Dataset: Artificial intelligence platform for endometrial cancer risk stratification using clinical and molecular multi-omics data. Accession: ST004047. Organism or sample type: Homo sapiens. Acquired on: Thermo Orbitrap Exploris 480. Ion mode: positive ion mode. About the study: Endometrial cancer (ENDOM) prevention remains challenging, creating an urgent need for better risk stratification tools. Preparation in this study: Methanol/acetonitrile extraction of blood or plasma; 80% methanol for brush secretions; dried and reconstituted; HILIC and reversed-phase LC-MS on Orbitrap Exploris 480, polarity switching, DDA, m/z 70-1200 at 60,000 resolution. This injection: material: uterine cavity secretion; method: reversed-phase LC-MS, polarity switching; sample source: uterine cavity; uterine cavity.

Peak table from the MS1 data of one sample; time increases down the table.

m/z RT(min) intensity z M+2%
81.070 0.15 1.2e6 - -
70.013 0.20 1.0e6 - -
70.013 0.30 1.1e6 - -
81.070 0.32 1.1e6 - -
70.013 0.45 1.2e6 - -
98.975 0.50 9.8e6 - -
81.070 0.53 1.1e6 - -
261.031 0.58 2.8e6 1 -
258.998 0.58 1.1e6 1 -
277.008 0.58 7.6e5 - -
303.077 0.58 7.3e5 - -
124.024 0.59 6.4e6 1 -
143.035 0.59 2.2e6 - -
325.023 0.59 1.8e6 - -
288.992 0.59 1.6e6 - -
143.019 0.59 1.2e6 - -
143.055 0.59 1.1e6 - -
203.113 0.59 6.5e5 - -
119.019 0.60 1.1e7 1 15
161.066 0.60 9.2e6 1 14
101.008 0.60 7.3e6 1 -
161.029 0.60 5.6e6 1 15
179.040 0.60 2.8e6 - -
278.954 0.60 2.2e6 - -
184.082 0.60 1.9e6 - -
160.045 0.60 1.7e6 - -
203.076 0.60 1.5e6 - -
184.045 0.60 1.5e6 - -
389.015 0.60 9.6e5 - -
299.009 0.60 9.0e5 - -
165.051 0.60 8.4e5 - -
471.018 0.60 7.2e5 - -
165.001 0.60 6.9e5 - -
183.011 0.60 6.8e5 - -
344.984 0.61 7.5e6 1 -
411.010 0.61 7.1e6 1 17
575.016 0.61 6.7e6 1 20
360.957 0.61 2.6e6 - -
179.076 0.61 2.0e6 - -
415.091 0.61 1.4e6 - -
221.087 0.61 9.3e5 - -
392.989 0.61 7.7e5 - -
493.013 0.62 1.2e7 1 16
71.029 0.62 7.9e6 - -
657.019 0.62 7.7e6 1 20
508.988 0.62 6.8e6 1 -
120.966 0.62 6.4e6 - -
821.024 0.62 4.7e6 1 24
82.537 0.62 3.9e6 - -
82.014 0.62 3.3e6 - -
638.997 0.62 2.7e6 - -
100.024 0.62 2.5e6 - -
426.986 0.62 2.3e6 - -
254.983 0.62 2.0e6 - -
84.558 0.62 1.7e6 - -
803.005 0.62 1.6e6 - -
688.967 0.62 1.5e6 - -
664.997 0.62 1.5e6 - -
126.022 0.62 1.4e6 - -
418.988 0.62 1.3e6 - -
72.028 0.62 1.2e6 - -
137.029 0.62 1.2e6 - -
770.971 0.62 1.1e6 - -
228.984 0.62 1.1e6 - -
661.100 0.62 1.1e6 - -
610.055 0.62 9.6e5 - -
70.065 0.62 9.0e5 - -
71.530 0.62 8.9e5 - -
497.093 0.62 8.8e5 - -
130.086 0.63 8.3e6 1 -
739.021 0.63 7.8e6 1 -
366.975 0.63 7.4e6 1 -
84.081 0.63 5.2e6 - -
464.952 0.63 5.0e6 - -
672.995 0.63 4.8e6 - -
754.997 0.63 4.5e6 1 -
590.992 0.63 4.2e6 - -
628.958 0.63 4.1e6 - -
903.028 0.63 3.8e6 1 18
874.967 0.63 3.6e6 - -
792.964 0.63 3.3e6 - -
721.000 0.63 2.8e6 - -
837.000 0.63 2.7e6 1 -
966.023 0.63 2.7e6 2 -
218.943 0.63 2.5e6 - -
524.962 0.63 2.3e6 - -
556.996 0.63 2.2e6 - -
802.017 0.63 2.1e6 - -
929.102 0.63 2.1e6 - -
919.003 0.63 2.0e6 - -
606.966 0.63 1.8e6 - -
863.073 0.63 1.4e6 - -
582.994 0.63 1.2e6 - -
985.031 0.63 1.1e6 - -
442.959 0.63 1.1e6 - -
364.046 0.63 9.2e5 - -
546.955 0.64 1.2e7 1 14
940.996 0.64 1.1e7 1 -
147.113 0.64 9.7e6 - -
519.088 0.64 8.5e6 1 -
393.083 0.64 8.2e6 1 19
120.966 0.64 7.9e6 - -
683.094 0.64 7.5e6 1 -
177.061 0.64 7.4e6 - -
1022.999 0.64 7.3e6 1 -
587.076 0.64 7.2e6 - -
1089.028 0.64 5.6e6 1 -
710.962 0.64 4.8e6 - -
884.021 0.64 4.6e6 - -
765.097 0.64 4.5e6 1 -
341.067 0.64 4.5e6 - -
617.065 0.64 4.5e6 - -
371.057 0.64 4.3e6 - -
300.946 0.64 4.0e6 - -
505.073 0.64 4.0e6 - -
136.940 0.64 3.7e6 - -
535.062 0.64 3.4e6 - -
669.078 0.64 3.4e6 - -
116.071 0.64 3.1e6 - -
847.100 0.64 3.1e6 - -
75.446 0.64 3.0e6 - -
1097.016 0.64 2.9e6 - -
437.086 0.64 2.8e6 - -
851.006 0.64 2.8e6 - -
892.008 0.64 2.7e6 - -
1105.002 0.64 2.7e6 - -
93.669 0.64 2.3e6 - -
500.991 0.64 2.3e6 - -
833.085 0.64 1.9e6 - -
1048.028 0.64 1.9e6 - -
273.080 0.64 1.8e6 - -
1171.031 0.64 1.8e6 - -
933.010 0.64 1.8e6 - -
562.929 0.64 1.6e6 - -
915.087 0.64 1.5e6 - -
357.041 0.64 1.4e6 - -
781.070 0.64 1.4e6 - -
382.949 0.64 1.3e6 - -
155.068 0.64 9.2e5 - -
95.444 0.64 8.7e5 - -
818.975 0.66 7.6e6 - -
654.969 0.66 5.7e6 - -
900.977 0.66 4.6e6 - -
169.095 0.66 4.3e6 - -
207.051 0.66 3.3e6 - -
441.167 0.66 1.9e6 - -
699.069 0.66 1.9e6 - -
155.079 0.66 1.8e6 - -
193.035 0.66 1.3e6 - -
427.151 0.66 1.2e6 - -
133.097 0.66 1.2e6 - -
259.064 0.66 9.2e5 - -
572.966 0.67 7.1e6 - -
410.957 0.67 4.2e6 - -
164.930 0.67 4.0e6 - -
424.934 0.67 3.2e6 - -
104.107 0.68 1.2e7 - -
214.006 0.68 8.1e6 - -
271.965 0.68 6.9e6 - -
262.925 0.68 6.3e6 - -
444.871 0.68 5.9e6 - -
502.830 0.68 3.7e6 - -
584.833 0.68 3.0e6 - -
500.832 0.68 3.0e6 - -
642.792 0.68 2.9e6 - -
302.913 0.68 2.6e6 - -
446.868 0.68 2.1e6 - -
273.962 0.68 2.0e6 - -
304.910 0.68 1.8e6 - -
644.789 0.68 1.6e6 - -
640.794 0.68 1.5e6 - -
658.766 0.68 1.4e6 - -
702.747 0.68 1.2e6 - -
586.830 0.68 1.2e6 - -
600.807 0.68 1.2e6 - -
782.753 0.68 1.0e6 - -
656.770 0.68 8.7e5 - -
222.907 0.69 1.2e7 - -
296.066 0.69 9.3e6 1 -
200.041 0.69 9.1e6 - -
98.919 0.69 8.1e6 - -
236.884 0.69 7.2e6 - -
420.827 0.69 6.9e6 - -
256.821 0.69 6.3e6 - -
238.881 0.69 5.9e6 - -
418.830 0.69 5.7e6 - -
196.865 0.69 4.8e6 - -
219.083 0.69 4.8e6 - -
114.893 0.69 4.8e6 - -
280.865 0.69 4.7e6 - -
278.868 0.69 4.6e6 - -
254.824 0.69 4.4e6 - -
198.862 0.69 4.2e6 - -
436.801 0.69 3.8e6 - -
560.788 0.69 3.2e6 - -
162.951 0.69 3.1e6 - -
422.824 0.69 3.1e6 - -
454.741 0.69 2.9e6 - -
258.818 0.69 2.8e6 - -
221.019 0.69 2.7e6 - -
